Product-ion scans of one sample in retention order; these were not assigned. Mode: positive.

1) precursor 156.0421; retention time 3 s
mz <- c(72.9378, 73.9384, 74.0971, 81.9036, 90.9482, 102.9605, 108.9588, 113.9640, 114.9648, 115.9643, 130.0631, 131.9742, 132.9756, 156.0422)
intensity <- c(32, 2, 15, 2, 8, 2, 2, 44, 5, 6, 11, 24, 3, 100)

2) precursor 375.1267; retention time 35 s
mz <- c(70.0658, 72.0814, 84.0814, 86.0971, 87.0559, 110.0712, 129.1021, 139.0839, 201.1226, 375.1260)
intensity <- c(8, 6, 16, 21, 8, 7, 10, 10, 7, 100)

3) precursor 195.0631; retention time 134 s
mz <- c(58.0660, 116.9683, 135.0443, 136.0477, 149.8492, 188.0192, 195.0634)
intensity <- c(24, 6, 100, 11, 5, 5, 22)

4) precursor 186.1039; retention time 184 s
mz <- c(63.0315, 70.0658, 84.9602, 86.0972, 119.8890, 143.0858, 162.0551, 163.0594, 183.0721, 186.1041)
intensity <- c(2, 3, 4, 8, 3, 6, 6, 3, 4, 100)

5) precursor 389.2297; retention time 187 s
mz <- c(70.0658, 74.9879, 86.0969, 321.2201, 329.6735, 389.2308)
intensity <- c(7, 4, 8, 6, 6, 100)

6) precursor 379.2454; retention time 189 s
mz <- c(70.0658, 72.0815, 86.0970, 120.0812, 185.1643, 231.9332, 379.2458)
intensity <- c(5, 16, 16, 10, 9, 5, 100)

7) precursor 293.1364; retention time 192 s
mz <- c(55.0550, 69.9844, 108.0811, 150.0911, 157.8652, 168.1021, 203.7819, 214.1356, 229.1595, 233.0769, 275.1262, 293.1371)
intensity <- c(4, 4, 27, 5, 4, 71, 6, 8, 5, 5, 6, 100)

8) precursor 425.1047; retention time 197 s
mz <- c(56.9855, 105.8778, 192.1799, 200.0599, 231.1278, 236.0593, 238.0738, 254.0700, 272.0802, 343.1318, 354.9549, 361.1432, 362.1447, 379.1533)
intensity <- c(3, 4, 5, 11, 5, 25, 5, 97, 17, 27, 5, 100, 10, 54)

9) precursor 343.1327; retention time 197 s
mz <- c(51.0804, 70.0659, 75.9140, 86.0974, 93.0226, 102.1105, 107.0864, 200.0583, 224.0599, 236.0599, 254.0702, 272.0806, 283.0969, 325.1503)
intensity <- c(5, 7, 6, 7, 7, 6, 8, 7, 15, 26, 100, 16, 17, 15)

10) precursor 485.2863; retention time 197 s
mz <- c(86.0971, 90.9492, 110.0721, 180.1034, 485.2867)
intensity <- c(11, 4, 8, 6, 100)

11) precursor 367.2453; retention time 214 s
mz <- c(75.9573, 83.0497, 93.0704, 107.0858, 109.1018, 121.1013, 131.0851, 133.1011, 145.1013, 147.1167, 163.1114, 171.1174, 180.1019, 183.1173, 206.1167, 242.1391, 265.1926, 285.1445, 295.2048, 313.2171, 331.2262)
intensity <- c(37, 29, 33, 44, 32, 35, 31, 33, 38, 45, 31, 35, 41, 51, 32, 36, 28, 35, 32, 40, 100)

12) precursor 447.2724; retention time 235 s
mz <- c(69.0707, 81.0707, 93.0702, 95.0861, 99.0809, 107.0860, 109.1015, 119.0854, 121.1013, 133.1011, 145.1015, 147.1169, 157.1011, 181.1224, 185.1331, 187.1482, 203.2357, 393.2808, 402.9455, 411.2909, 429.3018, 447.2689)
intensity <- c(9, 17, 11, 15, 6, 9, 17, 7, 9, 14, 8, 12, 6, 7, 9, 6, 8, 10, 6, 9, 10, 100)

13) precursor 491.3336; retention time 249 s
mz <- c(65.0276, 95.0853, 96.9973, 109.1019, 263.1650, 293.2611, 308.3839, 431.7467, 491.3344)
intensity <- c(3, 3, 3, 5, 3, 4, 4, 4, 100)

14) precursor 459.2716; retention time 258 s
mz <- c(52.0451, 81.0703, 95.0861, 107.0861, 109.1012, 118.9417, 119.0854, 121.1021, 128.0706, 133.1012, 157.1017, 159.1171, 161.1330, 176.9994, 202.0841, 256.9325, 420.9968, 423.2867, 441.2559, 459.2696)
intensity <- c(5, 8, 9, 17, 8, 7, 11, 8, 7, 8, 9, 10, 10, 7, 10, 7, 8, 8, 9, 100)

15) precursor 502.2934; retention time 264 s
mz <- c(50.0562, 107.0865, 140.0681, 150.0903, 288.7911, 502.2958)
intensity <- c(1, 2, 6, 2, 2, 100)

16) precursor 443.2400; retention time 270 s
mz <- c(55.0551, 69.0708, 81.0707, 95.0861, 105.0706, 107.0860, 109.1016, 119.0861, 121.1017, 126.0915, 129.0562, 135.1177, 145.1015, 147.1171, 157.1016, 171.1162, 209.1346, 216.0762, 227.1631, 425.2257, 425.3105, 443.2365)
intensity <- c(4, 4, 6, 10, 4, 7, 8, 6, 4, 6, 4, 4, 4, 7, 4, 5, 5, 7, 6, 8, 4, 100)

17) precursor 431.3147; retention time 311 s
mz <- c(81.0706, 93.0708, 95.0858, 107.0860, 109.1015, 119.0860, 121.1016, 131.0856, 133.1013, 135.1169, 145.1014, 147.1169, 159.1171, 161.1330, 173.1331, 213.1639, 355.2640, 373.2735, 395.2943, 413.2373, 413.3051, 431.3196)
intensity <- c(42, 23, 50, 35, 48, 22, 26, 22, 32, 23, 43, 25, 56, 29, 24, 22, 47, 100, 29, 38, 91, 51)

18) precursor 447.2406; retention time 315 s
mz <- c(75.0272, 81.0705, 90.1053, 91.9080, 93.0702, 95.0863, 107.0862, 108.0252, 109.1017, 147.1165, 164.1187, 340.1421, 429.2344, 429.2912, 447.2391)
intensity <- c(14, 7, 5, 6, 6, 8, 9, 5, 6, 7, 6, 7, 12, 7, 100)

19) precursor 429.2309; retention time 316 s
mz <- c(69.0707, 75.0270, 81.0705, 93.0705, 95.0862, 105.0708, 107.0860, 109.1016, 111.0815, 119.0856, 121.1014, 133.1015, 135.1165, 147.1170, 159.1171, 173.1332, 175.1488, 213.1647, 393.2788, 411.2213, 411.2871, 429.2339)
intensity <- c(7, 15, 10, 7, 10, 6, 8, 9, 7, 8, 7, 11, 7, 10, 7, 8, 6, 6, 12, 8, 10, 100)

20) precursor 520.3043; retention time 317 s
mz <- c(54.0228, 202.8414, 272.0240, 379.3919, 520.3068)
intensity <- c(4, 5, 5, 6, 100)

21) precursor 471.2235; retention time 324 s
mz <- c(80.9485, 86.0214, 93.0701, 119.0860, 123.1165, 145.1008, 185.1329, 193.8768, 218.1581, 413.2661, 435.2483, 436.2508, 447.2423, 448.2449, 453.3027, 465.2516, 471.2288)
intensity <- c(56, 2, 3, 3, 3, 4, 2, 3, 2, 9, 100, 14, 12, 8, 3, 8, 10)

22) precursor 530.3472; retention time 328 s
mz <- c(68.9927, 91.9075, 140.0684, 141.0723, 187.1126, 342.2039, 530.3501)
intensity <- c(4, 5, 100, 9, 5, 5, 16)

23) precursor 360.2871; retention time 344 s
mz <- c(81.0705, 93.0704, 95.0860, 96.0893, 107.0860, 108.0893, 109.1015, 110.1048, 121.1013, 122.1047, 135.1170, 136.1203, 148.1202, 150.1360, 162.1359, 216.1828, 217.1857, 248.1727, 249.1752, 263.1912, 277.2067, 360.2882)
intensity <- c(49, 24, 48, 35, 34, 27, 43, 34, 29, 30, 37, 42, 32, 31, 37, 28, 27, 25, 35, 25, 25, 100)

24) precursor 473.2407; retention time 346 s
mz <- c(80.9485, 82.9456, 435.2509, 437.2631, 473.2350)
intensity <- c(100, 10, 3, 13, 5)

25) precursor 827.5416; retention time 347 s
mz <- c(417.2383, 435.2482, 436.2507, 437.2637)
intensity <- c(3, 100, 25, 17)

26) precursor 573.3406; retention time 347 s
mz <- c(146.0577, 148.0736, 202.0839, 203.0876, 281.1633, 315.1679, 316.1715, 327.1680, 328.1700, 448.2548, 573.3383)
intensity <- c(15, 21, 100, 4, 5, 65, 6, 34, 3, 2, 10)

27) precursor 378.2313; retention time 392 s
mz <- c(60.0276, 80.9482, 235.2992, 243.0917, 250.2374, 261.1011, 287.7741, 319.1948, 337.2051, 338.2077, 355.2151, 356.2182, 378.2299)
intensity <- c(4, 5, 4, 20, 4, 13, 5, 29, 100, 12, 72, 6, 7)

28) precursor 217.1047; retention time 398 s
mz <- c(80.9484, 81.0706, 95.0861, 105.9959, 107.0860, 121.1022, 157.0255, 161.1325, 217.1048)
intensity <- c(13, 8, 9, 7, 11, 10, 11, 8, 100)

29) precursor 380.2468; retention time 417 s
mz <- c(72.0434, 80.9486, 177.8883, 189.9264, 200.8187, 321.2096, 339.2207, 340.2239, 355.1534, 357.2313, 358.2346, 362.2363, 375.2437, 380.2488)
intensity <- c(3, 7, 4, 4, 4, 35, 100, 11, 4, 59, 7, 6, 10, 5)

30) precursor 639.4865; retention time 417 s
mz <- c(93.9958, 129.0150, 133.0868, 186.0537, 321.2114, 322.2192, 339.2211, 357.2312, 358.2365, 375.2431, 409.4681, 499.2815)
intensity <- c(5, 5, 5, 5, 29, 6, 100, 81, 8, 9, 6, 6)

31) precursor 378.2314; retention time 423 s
mz <- c(67.9190, 122.9168, 162.1006, 337.2030, 355.2161, 356.2211, 373.2261)
intensity <- c(6, 5, 5, 12, 100, 6, 42)

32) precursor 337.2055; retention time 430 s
mz <- c(87.8857, 146.0671, 230.8444, 337.2048)
intensity <- c(11, 12, 14, 100)

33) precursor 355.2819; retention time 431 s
mz <- c(79.0216, 95.0164, 101.0596, 159.1175, 180.0799, 355.2846)
intensity <- c(10, 15, 7, 8, 8, 100)

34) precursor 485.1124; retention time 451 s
mz <- c(51.9481, 109.0691, 165.8324, 429.9843, 485.1129)
intensity <- c(4, 5, 4, 5, 100)

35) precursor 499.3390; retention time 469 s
mz <- c(54.1934, 62.4750, 80.5250, 80.9485, 82.0704, 499.3391)
intensity <- c(4, 4, 4, 39, 4, 100)

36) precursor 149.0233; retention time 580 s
mz <- c(121.0287, 149.0235)
intensity <- c(17, 100)

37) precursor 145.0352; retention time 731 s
mz <- c(84.9603, 97.0081, 102.9707, 104.0089, 120.9812, 121.9665, 122.0195, 140.0299, 145.0354)
intensity <- c(15, 8, 4, 2, 2, 13, 100, 2, 4)

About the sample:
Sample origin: Rattus norvegicus
Acquired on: Q Exactive
Time: time point 3
Strain: Sprague Dawley
Extract: methanol-water methanol-water (1:1)
Latitude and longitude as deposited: 42.06 N, 87.67 W
Material: feces
Treatment: prebiotic diet (GOS and polydextrose)
Sleep: ad libitum
Method: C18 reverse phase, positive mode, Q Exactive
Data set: ONR Primary - Stool and Plasma
